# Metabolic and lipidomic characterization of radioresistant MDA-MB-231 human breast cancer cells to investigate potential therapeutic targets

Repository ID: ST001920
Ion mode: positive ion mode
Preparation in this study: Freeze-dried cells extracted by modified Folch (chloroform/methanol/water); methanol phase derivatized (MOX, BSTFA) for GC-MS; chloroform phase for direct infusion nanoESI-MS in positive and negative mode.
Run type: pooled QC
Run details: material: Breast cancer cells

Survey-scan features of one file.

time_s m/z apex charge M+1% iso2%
11 785.5 3.7e4 - - -
12 817.4 3.7e4 - - -
12 802.4 7.8e4 - - -
12 760.1 4.6e4 - - -
12 803.3 9.3e4 - - -
12 1010.7 8.0e4 - - -
12 802.9 9.6e4 - - -
12 788.9 5.8e4 - - -
12 761.1 4.6e4 - - -
13 818.9 5.9e4 - - -
13 1011.4 1.2e5 - - -
13 507.6 6.9e4 1 51 -
13 802.3 5.2e4 - - -
13 786.5 1.1e5 - - -
13 1011.2 1.1e5 - - -
13 785.8 4.0e4 - - -
13 787.2 1.2e5 - - -
14 758.4 4.4e4 - - -
14 1010.4 5.7e4 - - -
14 788.9 4.9e4 - - -
14 1012.4 9.6e4 - - -
14 1011.8 9.6e4 - - -
14 803.1 9.7e4 - - -
14 785.9 5.1e4 - - -
15 818.6 6.0e4 - - -
15 594.8 4.9e4 - - -
15 563.3 4.6e4 - - -
15 1009.3 4.0e4 - - -
16 1011.4 1.3e5 - - -
16 786.7 1.3e5 - - -
16 732.5 6.0e4 - - -
16 595.0 4.5e4 - - -
16 760.0 5.7e4 - - -
16 761.5 5.6e4 - - -
16 758.6 4.5e4 - - -
16 786.2 7.7e4 - - -
17 1012.5 9.1e4 - - -
17 720.7 4.3e4 - - -
17 1011.0 9.6e4 - - -
17 611.0 4.0e4 - - -
17 592.9 3.8e4 - - -
17 760.5 9.5e4 - - -
17 1010.3 4.7e4 - - -
17 732.5 5.3e4 - - -
17 817.9 4.1e4 - - -
18 761.8 3.9e4 - - -
18 800.8 7.9e4 - - -
18 820.1 4.1e4 - - -
18 592.7 3.8e4 - - -
18 787.3 1.2e5 - - -
18 1012.3 1.0e5 - - -
18 720.4 4.7e4 - - -
18 608.9 4.0e4 - - -
18 760.5 9.6e4 1 52 27
18 804.1 5.4e4 - - -
18 818.6 4.9e4 - - -
18 802.1 5.9e4 - - -
18 563.2 4.1e4 1 55 -
19 788.7 6.2e4 - - -
19 1012.5 8.9e4 - - -
19 732.7 4.3e4 - - -
19 819.1 6.1e4 - - -
19 594.7 5.1e4 - - -
19 578.8 3.8e4 - - -
19 507.6 7.0e4 - - -
19 802.7 7.7e4 - - -
20 1011.1 1.0e5 - - -
20 1010.6 5.5e4 - - -
20 789.2 3.8e4 - - -
20 1010.9 8.6e4 - - -
21 1011.4 1.2e5 1 77 -
21 610.8 4.0e4 - - -
21 786.7 1.2e5 - - -
21 801.1 7.4e4 - - -
21 507.6 6.3e4 - - -
21 761.6 5.7e4 - - -
21 610.8 3.7e4 - - -
21 786.8 1.2e5 - - -
21 595.0 5.1e4 - - -
21 760.0 4.8e4 - - -
21 785.4 3.9e4 - - -
21 785.0 3.8e4 - - -
21 732.9 3.7e4 - - -
22 1012.7 8.2e4 - - -
22 786.3 7.3e4 - - -
22 800.3 5.3e4 - - -
22 760.6 1.0e5 1 50 -
22 804.2 5.9e4 - - -
22 578.7 4.1e4 - - -
22 803.0 1.0e5 1 61 -
22 732.5 5.5e4 - - -
22 802.7 8.4e4 - - -
22 761.5 5.5e4 - - -
23 803.3 9.4e4 - - -
23 818.7 5.5e4 - - -
23 760.6 1.0e5 - - -
23 761.2 5.0e4 - - -
23 787.3 1.5e5 - - -
23 1011.7 1.1e5 - - -
23 802.2 7.9e4 - - -
23 720.5 5.2e4 - - -
23 1011.0 8.7e4 - - -
23 789.1 4.5e4 - - -
24 801.2 8.0e4 - - -
24 506.6 1.6e5 - - -
24 787.9 8.7e4 - - -
24 805.0 4.0e4 - - -
24 1011.4 1.3e5 - - -
24 803.1 8.3e4 - - -
24 507.7 6.2e4 - - -
24 563.2 4.9e4 - - -
24 578.8 3.9e4 - - -
24 1013.3 6.3e4 1 45 -
24 818.8 5.7e4 - - -
25 578.6 3.9e4 - - -
25 1010.7 6.8e4 - - -
25 818.9 6.4e4 - - -
25 785.8 4.4e4 - - -
25 801.9 6.2e4 - - -
25 1011.8 8.2e4 - - -
25 801.3 5.6e4 - - -
25 784.9 4.2e4 - - -
26 761.5 5.0e4 - - -
26 818.5 4.6e4 - - -
26 1011.2 1.2e5 - - -
26 786.9 1.3e5 - - -
27 801.1 7.1e4 - - -
27 732.6 5.6e4 - - -
27 803.3 7.6e4 - - -
27 720.4 4.2e4 - - -
27 802.1 6.1e4 - - -
27 819.6 4.8e4 - - -
27 758.5 4.5e4 1 77 -
27 785.9 5.6e4 - - -
27 734.6 3.8e4 - - -
27 786.7 1.3e5 - - -
27 594.8 4.4e4 - - -
27 819.3 5.6e4 - - -
27 563.2 5.2e4 - - -
27 720.4 4.2e4 1 69 -
27 761.5 5.1e4 - - -
27 1009.4 4.1e4 - - -
28 1013.5 5.0e4 - - -
28 803.5 7.9e4 - - -
28 1010.5 5.6e4 - - -
28 802.6 7.5e4 - - -
28 804.1 5.4e4 1 51 -
28 786.0 4.7e4 - - -
28 732.7 4.6e4 - - -
28 595.1 4.1e4 - - -
28 760.1 6.1e4 - - -
29 788.1 8.5e4 - - -
29 803.0 9.9e4 - - -
29 760.8 8.3e4 - - -
29 787.3 1.3e5 - - -
29 800.5 4.6e4 - - -
30 819.9 4.0e4 - - -
30 1012.5 9.1e4 - - -
30 820.1 3.9e4 - - -
30 801.5 5.8e4 - - -
30 1010.6 6.2e4 - - -
30 1010.1 4.1e4 - - -
31 732.5 5.2e4 - - -
31 758.5 4.2e4 - - -
31 563.1 4.1e4 - - -
31 761.5 5.6e4 - - -
31 804.3 5.3e4 - - -
31 760.0 4.2e4 - - -
31 818.9 6.7e4 - - -
31 1011.4 1.3e5 - - -
31 785.1 4.2e4 - - -
31 801.1 8.2e4 - - -
31 761.3 4.5e4 - - -
31 532.2 3.8e4 1 45 -
31 788.4 7.6e4 - - -
31 720.4 4.5e4 - - -
31 760.8 9.5e4 - - -
31 1012.4 8.7e4 - - -
31 594.8 4.5e4 - - -
31 720.6 4.4e4 - - -
32 800.7 7.4e4 - - -
32 507.6 6.0e4 1 49 26
32 819.2 5.6e4 - - -
32 760.5 1.1e5 - - -
32 803.8 6.6e4 - - -
32 1012.2 9.8e4 - - -
32 610.0 3.8e4 - - -
32 802.3 7.3e4 - - -
32 785.7 4.5e4 - - -
33 563.2 4.8e4 1 51 -
33 787.6 1.1e5 1 71 -
33 785.9 4.8e4 - - -
33 720.4 4.8e4 - - -
33 785.0 4.0e4 - - -
33 895.6 3.8e4 - - -
34 1011.0 8.9e4 - - -
34 1011.4 1.4e5 1 67 -
34 803.2 9.8e4 - - -
34 761.6 5.9e4 - - -
34 786.6 1.3e5 - - -
